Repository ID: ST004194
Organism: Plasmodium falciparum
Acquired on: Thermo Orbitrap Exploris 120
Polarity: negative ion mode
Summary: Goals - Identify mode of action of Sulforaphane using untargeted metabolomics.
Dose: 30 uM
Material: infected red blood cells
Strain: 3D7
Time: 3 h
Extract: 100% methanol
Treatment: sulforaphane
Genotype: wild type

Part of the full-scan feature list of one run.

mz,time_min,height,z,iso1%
206.155,17.98,1.5e5,-,-
764.508,17.98,1.1e5,-,-
389.177,17.98,9.6e4,-,-
444.199,17.98,9.3e4,-,-
225.125,17.98,8.7e4,-,-
285.182,17.98,7.8e4,-,-
462.246,17.99,4.4e5,-,-
451.349,17.99,2.1e5,-,-
82.279,17.99,1.9e5,-,-
137.024,17.99,1.8e5,-,-
743.580,17.99,1.2e5,-,-
835.534,17.99,1.2e5,-,-
96.985,17.99,8.2e4,-,-
93.020,17.99,8.2e4,-,-
274.181,18.01,1.4e5,-,-
238.128,18.01,1.3e5,-,-
255.223,18.01,1.2e5,-,-
290.176,18.01,8.5e4,-,-
569.265,18.01,8.0e4,-,-
517.333,18.01,8.0e4,-,-
597.423,18.01,6.7e4,-,-
115.040,18.02,1.4e5,-,-
227.165,18.02,9.9e4,-,-
699.477,18.02,9.5e4,-,-
773.546,18.02,8.8e4,-,-
727.506,18.02,7.3e4,-,-
489.313,18.04,1.1e5,-,-
96.009,18.04,1.1e5,-,-
190.135,18.04,6.8e4,-,-
91.040,18.05,2.0e5,-,-
292.192,18.07,2.9e5,-,-
286.177,18.07,2.5e5,-,-
168.030,18.07,2.4e5,-,-
773.574,18.07,2.0e5,-,-
87.009,18.07,1.8e5,-,-
889.588,18.07,1.6e5,-,-
246.150,18.07,1.4e5,-,-
877.459,18.07,1.3e5,-,-
168.050,18.07,1.3e5,-,-
875.685,18.07,1.1e5,-,-
